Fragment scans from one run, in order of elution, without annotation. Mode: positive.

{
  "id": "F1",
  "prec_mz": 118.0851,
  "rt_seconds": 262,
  "mz_values": [117.0679, 118.0855],
  "intensity_values": [107, 999]
}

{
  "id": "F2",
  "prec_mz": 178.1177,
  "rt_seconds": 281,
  "mz_values": [91.0508, 114.9763, 119.0472, 135.9394, 154.9376, 167.0166, 178.1212],
  "intensity_values": [134, 57, 131, 43, 74, 60, 999]
}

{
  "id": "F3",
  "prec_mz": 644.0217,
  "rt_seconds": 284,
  "mz_values": [291.9363, 399.9042, 445.0287, 514.9757, 581.0145, 601.0459, 602.0497, 604.9835, 641.5209, 644.0131],
  "intensity_values": [135, 78, 65, 83, 63, 63, 85, 60, 80, 999]
}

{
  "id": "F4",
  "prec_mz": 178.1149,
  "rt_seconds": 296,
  "mz_values": [91.0546, 98.9746, 119.0370, 119.0640, 122.0953, 126.9602, 172.9509],
  "intensity_values": [581, 563, 309, 999, 399, 490, 872]
}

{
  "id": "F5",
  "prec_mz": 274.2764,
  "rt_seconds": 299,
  "mz_values": [160.9937, 207.1037, 212.2360, 231.2470, 256.0485, 256.2668],
  "intensity_values": [999, 967, 774, 741, 548, 999]
}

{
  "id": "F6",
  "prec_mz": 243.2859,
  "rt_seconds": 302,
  "mz_values": [78.0063, 85.0988, 117.0388, 135.0886, 155.0815, 183.1004, 186.2232, 193.0019, 237.0614, 243.2852],
  "intensity_values": [771, 403, 526, 403, 438, 403, 561, 526, 368, 999]
}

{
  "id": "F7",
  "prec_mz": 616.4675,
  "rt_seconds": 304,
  "mz_values": [212.9143, 243.9417, 245.9365, 246.9158, 269.9365, 274.9315, 455.9862, 477.9910, 540.0088, 616.4738],
  "intensity_values": [661, 637, 999, 696, 838, 685, 930, 680, 685, 641]
}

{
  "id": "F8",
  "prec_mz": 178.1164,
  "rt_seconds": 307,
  "mz_values": [92.0571, 114.0890, 119.0494, 121.0705, 143.9726],
  "intensity_values": [436, 589, 615, 769, 999]
}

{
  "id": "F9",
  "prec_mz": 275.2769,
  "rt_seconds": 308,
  "mz_values": [88.0724, 117.0682, 148.9225, 256.2724, 263.8207, 273.2632, 275.2751],
  "intensity_values": [268, 507, 313, 373, 343, 298, 999]
}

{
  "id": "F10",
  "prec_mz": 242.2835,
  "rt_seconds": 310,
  "mz_values": [85.0994, 127.1126, 242.2858],
  "intensity_values": [174, 55, 999]
}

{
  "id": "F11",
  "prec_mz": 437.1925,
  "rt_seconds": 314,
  "mz_values": [127.1193, 194.0722, 249.8664, 280.8257, 292.9058, 323.0035, 328.9711, 406.1631, 416.9395, 437.1959],
  "intensity_values": [95, 95, 141, 64, 89, 67, 89, 64, 70, 999]
}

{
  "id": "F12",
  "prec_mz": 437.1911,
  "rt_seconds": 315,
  "mz_values": [112.9113, 165.0202, 221.0544, 251.0867, 289.0028, 331.8325, 358.0508, 398.8159, 417.1854, 437.1902],
  "intensity_values": [68, 75, 73, 55, 70, 65, 128, 65, 60, 999]
}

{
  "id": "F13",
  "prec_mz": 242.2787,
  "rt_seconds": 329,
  "mz_values": [85.0994, 97.0615, 133.0082, 137.1360, 230.0232],
  "intensity_values": [999, 313, 490, 548, 353]
}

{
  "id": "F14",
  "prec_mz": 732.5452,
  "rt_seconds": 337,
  "mz_values": [117.0930, 191.1285, 213.0722, 233.1720, 234.1761, 277.1337, 411.0238, 709.8994, 715.5175, 732.5380],
  "intensity_values": [438, 215, 206, 462, 215, 281, 206, 231, 454, 999]
}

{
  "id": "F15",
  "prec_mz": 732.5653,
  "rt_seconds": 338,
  "mz_values": [117.0917, 175.1258, 215.1608, 265.1451, 291.2260, 558.4587, 714.4612, 715.5143, 715.5517, 732.5568],
  "intensity_values": [214, 182, 195, 195, 221, 214, 182, 214, 285, 999]
}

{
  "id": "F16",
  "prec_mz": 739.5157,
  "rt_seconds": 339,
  "mz_values": [252.1898, 737.5047, 739.5064],
  "intensity_values": [31, 999, 104]
}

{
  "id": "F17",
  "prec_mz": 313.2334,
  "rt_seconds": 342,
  "mz_values": [95.0177, 124.0886, 131.0831, 161.9682, 169.1048, 267.2279, 293.2054, 297.2326, 311.2284, 313.2329],
  "intensity_values": [139, 110, 77, 119, 81, 97, 97, 81, 81, 999]
}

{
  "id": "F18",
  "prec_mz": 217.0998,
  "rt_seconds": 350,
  "mz_values": [80.9454, 133.9309, 149.0088, 151.9379, 187.9196, 215.1261, 217.1015],
  "intensity_values": [56, 98, 59, 56, 62, 110, 999]
}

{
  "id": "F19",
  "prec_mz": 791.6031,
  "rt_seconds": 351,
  "mz_values": [115.0735, 117.0905, 158.1259, 206.9192, 271.1635, 324.9618, 349.2507, 445.2487, 557.0813, 684.0266],
  "intensity_values": [999, 673, 652, 543, 521, 521, 739, 630, 630, 695]
}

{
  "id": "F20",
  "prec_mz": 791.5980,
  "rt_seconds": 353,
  "mz_values": [117.0851, 175.1343, 185.9901, 287.1769, 479.0049, 650.9929, 658.2438, 694.3065, 725.4676, 791.5999],
  "intensity_values": [254, 300, 327, 254, 327, 318, 245, 272, 463, 999]
}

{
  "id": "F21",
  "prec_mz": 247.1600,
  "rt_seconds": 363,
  "mz_values": [100.9697, 115.0331, 124.0595, 124.0859, 125.0847, 138.0505, 148.0783, 165.1145, 203.0813, 206.1415],
  "intensity_values": [53, 58, 138, 999, 113, 93, 48, 78, 45, 111]
}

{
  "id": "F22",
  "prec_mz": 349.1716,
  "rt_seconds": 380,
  "mz_values": [151.0745, 233.0624, 252.0813, 300.8936, 315.1871, 339.0061, 347.2537],
  "intensity_values": [729, 675, 567, 999, 783, 621, 567]
}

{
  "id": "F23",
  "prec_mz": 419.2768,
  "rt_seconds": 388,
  "mz_values": [119.0808, 164.9250, 203.0300, 277.0754, 295.2207, 304.1538, 335.2022, 345.0343, 382.1568, 419.2727],
  "intensity_values": [71, 98, 65, 111, 71, 58, 74, 58, 61, 999]
}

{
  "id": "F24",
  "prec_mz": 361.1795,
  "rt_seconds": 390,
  "mz_values": [177.1129, 186.9642, 187.0676, 239.0479, 327.2758, 331.1729, 338.2088, 341.1426, 341.2459, 361.1777],
  "intensity_values": [101, 60, 70, 66, 79, 60, 73, 95, 73, 999]
}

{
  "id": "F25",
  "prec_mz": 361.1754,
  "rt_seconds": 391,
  "mz_values": [90.9760, 133.0220, 133.9741, 152.9997, 174.8748, 193.1007, 224.8581, 311.1007, 359.2748, 361.1740],
  "intensity_values": [67, 78, 80, 64, 59, 70, 59, 64, 75, 999]
}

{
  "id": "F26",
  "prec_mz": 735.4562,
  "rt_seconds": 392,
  "mz_values": [133.0891, 204.1320, 229.9205, 431.7626, 476.7902, 552.3044, 631.4463, 633.4095, 690.4634, 735.4502],
  "intensity_values": [91, 88, 97, 97, 94, 108, 125, 80, 100, 999]
}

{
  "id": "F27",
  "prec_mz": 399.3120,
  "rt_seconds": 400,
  "mz_values": [115.9592, 120.0016, 133.9665, 187.9452, 193.1885, 226.0462, 274.9313, 354.8587, 366.9968, 379.3072],
  "intensity_values": [671, 328, 999, 328, 343, 328, 552, 388, 790, 388]
}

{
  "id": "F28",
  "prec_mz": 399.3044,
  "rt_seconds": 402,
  "mz_values": [101.0943, 189.0281, 199.0704, 243.9416, 330.8919, 356.2194, 380.3322, 383.1853, 393.9791, 399.3047],
  "intensity_values": [56, 78, 60, 69, 74, 69, 67, 54, 76, 999]
}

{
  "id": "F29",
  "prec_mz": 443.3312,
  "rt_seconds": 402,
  "mz_values": [133.0917, 203.1152, 227.0717, 264.9615, 300.1850, 313.2034, 342.9437, 403.8762, 405.3029, 443.3304],
  "intensity_values": [124, 62, 72, 72, 96, 69, 96, 131, 90, 999]
}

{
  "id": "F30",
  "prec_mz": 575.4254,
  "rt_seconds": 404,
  "mz_values": [95.0506, 124.0860, 127.1125, 210.0345, 217.1071, 239.8443, 247.1151, 294.2052, 343.1263, 568.0870],
  "intensity_values": [743, 589, 820, 538, 589, 743, 845, 845, 769, 999]
}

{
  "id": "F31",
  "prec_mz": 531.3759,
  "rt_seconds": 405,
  "mz_values": [87.0457, 242.2724, 249.9804, 279.9677, 337.8694, 393.1709, 450.9869, 472.8727, 511.3978, 513.3875],
  "intensity_values": [999, 463, 706, 682, 609, 536, 512, 487, 584, 950]
}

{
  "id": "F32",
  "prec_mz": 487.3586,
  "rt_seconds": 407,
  "mz_values": [200.9370, 281.2538, 311.2979, 368.2584, 410.7822, 467.3862, 484.4084, 485.2750, 485.3623, 487.3593],
  "intensity_values": [87, 58, 87, 80, 55, 65, 58, 101, 53, 999]
}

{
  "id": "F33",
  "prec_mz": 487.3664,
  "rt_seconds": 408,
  "mz_values": [205.9144, 254.8297, 261.1236, 311.2298, 315.1761, 330.2556, 387.2907, 487.3610],
  "intensity_values": [70, 43, 51, 35, 43, 33, 47, 999]
}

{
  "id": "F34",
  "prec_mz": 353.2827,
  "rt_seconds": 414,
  "mz_values": [77.0036, 95.0152, 103.0363, 124.0901, 131.0871, 147.0831, 246.8915, 313.2902, 331.3045, 353.2801],
  "intensity_values": [226, 127, 118, 167, 127, 497, 131, 226, 999, 118]
}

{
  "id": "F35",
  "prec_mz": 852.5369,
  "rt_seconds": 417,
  "mz_values": [204.1249, 243.0107, 337.2423, 361.1792, 396.0647, 524.1786, 791.4111, 793.1331, 808.1086, 848.6111],
  "intensity_values": [720, 840, 720, 999, 760, 999, 960, 840, 760, 720]
}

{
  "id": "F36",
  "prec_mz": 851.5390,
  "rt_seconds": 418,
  "mz_values": [87.0415, 167.9767, 330.3375, 495.2948, 747.4366, 805.5026, 806.5399, 808.0020, 848.5779, 851.5345],
  "intensity_values": [81, 64, 97, 61, 61, 94, 69, 61, 81, 999]
}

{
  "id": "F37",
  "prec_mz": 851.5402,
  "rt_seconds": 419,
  "mz_values": [441.1731, 481.1964, 747.4630, 758.4336, 780.0384, 792.9637, 805.5258, 847.5963, 848.5836, 851.5319],
  "intensity_values": [96, 75, 105, 72, 72, 69, 191, 69, 165, 999]
}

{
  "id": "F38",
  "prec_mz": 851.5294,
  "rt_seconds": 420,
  "mz_values": [184.9878, 215.0605, 217.9538, 230.1523, 343.2068, 504.9983, 515.6982, 805.5269, 807.5411, 851.5397],
  "intensity_values": [90, 83, 86, 74, 179, 138, 90, 128, 141, 999]
}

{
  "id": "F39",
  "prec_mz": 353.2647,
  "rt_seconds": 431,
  "mz_values": [75.0119, 77.0049, 93.0362, 131.0899, 187.0685, 331.3034, 332.3067, 338.3351, 338.3633, 353.2697],
  "intensity_values": [110, 136, 104, 121, 95, 999, 349, 127, 147, 578]
}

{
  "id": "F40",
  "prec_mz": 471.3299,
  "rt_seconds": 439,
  "mz_values": [107.9623, 163.9012, 235.9742, 251.2314, 278.8590, 290.0931, 413.2583, 426.3233, 469.3698, 471.3320],
  "intensity_values": [42, 62, 40, 55, 47, 62, 72, 45, 85, 999]
}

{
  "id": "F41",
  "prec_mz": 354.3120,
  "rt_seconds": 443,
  "mz_values": [117.0736, 128.0934, 148.0855, 149.1020, 313.2931, 314.3033, 329.2973, 331.3036, 332.3050, 349.3106],
  "intensity_values": [155, 115, 94, 128, 483, 161, 106, 999, 346, 106]
}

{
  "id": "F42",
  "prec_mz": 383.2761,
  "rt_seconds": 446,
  "mz_values": [125.1327, 143.0131, 264.2621, 367.2742, 381.3360, 383.2791],
  "intensity_values": [54, 95, 105, 88, 95, 999]
}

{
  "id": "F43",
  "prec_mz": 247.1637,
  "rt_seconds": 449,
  "mz_values": [107.9669, 124.0839, 125.0853, 136.0776, 148.0876, 149.0838, 189.1143, 190.1169, 206.1374, 247.1664],
  "intensity_values": [92, 999, 46, 57, 117, 63, 52, 80, 103, 160]
}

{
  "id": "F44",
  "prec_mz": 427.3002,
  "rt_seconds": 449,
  "mz_values": [82.9428, 171.0136, 241.9176, 244.0685, 256.2581, 282.8852, 284.8162, 302.8257, 411.2699, 427.3053],
  "intensity_values": [59, 76, 126, 59, 87, 101, 59, 79, 73, 999]
}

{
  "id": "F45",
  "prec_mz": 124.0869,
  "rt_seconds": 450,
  "mz_values": [83.0601, 124.0853],
  "intensity_values": [144, 999]
}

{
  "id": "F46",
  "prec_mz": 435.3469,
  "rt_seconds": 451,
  "mz_values": [90.9747, 98.9832, 109.0755, 116.9954, 146.9787, 199.0108, 261.1029, 267.1704, 340.1025, 412.2231],
  "intensity_values": [101, 999, 107, 60, 60, 55, 71, 85, 57, 63]
}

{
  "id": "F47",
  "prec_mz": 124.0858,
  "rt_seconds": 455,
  "mz_values": [83.0584, 90.9449, 124.0854],
  "intensity_values": [130, 45, 999]
}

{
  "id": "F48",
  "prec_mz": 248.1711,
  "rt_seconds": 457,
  "mz_values": [107.9703, 111.0808, 124.0505, 124.0853, 125.0882, 148.0842, 162.8903, 165.1141, 190.1226, 221.1519],
  "intensity_values": [58, 62, 56, 999, 144, 152, 62, 64, 58, 45]
}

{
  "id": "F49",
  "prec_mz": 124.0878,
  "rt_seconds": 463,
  "mz_values": [106.0648, 124.0858],
  "intensity_values": [53, 999]
}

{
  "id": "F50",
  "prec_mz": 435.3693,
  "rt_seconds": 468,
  "mz_values": [98.9836, 116.9925, 169.2037, 198.0082, 228.9906, 267.1749, 303.1130, 405.4165, 433.2395, 433.2926],
  "intensity_values": [999, 168, 51, 36, 47, 114, 42, 58, 47, 83]
}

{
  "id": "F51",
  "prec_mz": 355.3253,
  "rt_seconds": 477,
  "mz_values": [75.0269, 77.0058, 117.0676, 131.0842, 313.2872, 314.2935, 331.3022, 332.3023, 349.3083, 353.2832],
  "intensity_values": [241, 167, 156, 132, 151, 132, 999, 277, 112, 162]
}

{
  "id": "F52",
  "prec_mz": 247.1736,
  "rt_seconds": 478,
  "mz_values": [81.0677, 107.0504, 124.0856, 125.0901, 163.1018, 189.1118, 192.1251],
  "intensity_values": [73, 70, 999, 130, 78, 73, 86]
}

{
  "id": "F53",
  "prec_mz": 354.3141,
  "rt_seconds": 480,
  "mz_values": [75.0260, 99.0613, 117.0715, 131.0873, 313.2903, 314.2848, 331.2998, 332.3004, 349.3147, 354.3167],
  "intensity_values": [104, 123, 174, 125, 176, 107, 999, 264, 158, 577]
}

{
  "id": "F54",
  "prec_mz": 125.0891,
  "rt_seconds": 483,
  "mz_values": [83.0552, 125.0876],
  "intensity_values": [149, 999]
}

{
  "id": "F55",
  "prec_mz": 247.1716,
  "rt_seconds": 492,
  "mz_values": [107.0575, 124.0565, 124.0853, 125.0871, 148.0862, 149.0896, 165.1079, 189.1094],
  "intensity_values": [62, 43, 999, 55, 55, 52, 66, 154]
}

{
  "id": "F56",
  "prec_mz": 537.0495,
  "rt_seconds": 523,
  "mz_values": [87.0394, 118.0960, 175.1368, 186.1242, 195.8006, 281.2953, 282.2786, 283.2791, 299.2982, 371.1006],
  "intensity_values": [116, 215, 150, 226, 123, 168, 999, 181, 171, 202]
}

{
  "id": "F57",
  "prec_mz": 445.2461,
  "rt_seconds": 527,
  "mz_values": [85.0950, 123.1142, 139.0729, 149.0422, 153.0930, 181.0908, 399.2372, 429.0883, 443.2915, 443.3474],
  "intensity_values": [613, 500, 725, 677, 467, 580, 999, 516, 983, 887]
}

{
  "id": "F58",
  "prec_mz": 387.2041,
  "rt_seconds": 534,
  "mz_values": [122.0633, 174.9896, 227.1711, 283.0248, 283.1494, 341.2626, 385.2513, 385.3911],
  "intensity_values": [285, 349, 476, 397, 444, 460, 999, 444]
}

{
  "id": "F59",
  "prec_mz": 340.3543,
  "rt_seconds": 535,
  "mz_values": [75.0604, 95.0889, 97.0996, 135.1177, 153.1218, 256.2755, 265.0468, 271.2813, 296.2630, 340.3541],
  "intensity_values": [66, 141, 114, 82, 77, 85, 72, 80, 93, 999]
}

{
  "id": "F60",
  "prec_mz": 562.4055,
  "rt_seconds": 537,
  "mz_values": [87.0462, 117.0869, 281.2956, 282.2759, 283.2792, 299.3048, 310.3105, 311.3084, 327.3406, 559.3812],
  "intensity_values": [53, 55, 156, 755, 144, 172, 999, 65, 124, 192]
}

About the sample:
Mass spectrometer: maXis
Study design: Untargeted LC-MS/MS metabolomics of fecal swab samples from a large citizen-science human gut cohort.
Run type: blank
Data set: AmericanGut3K dataset
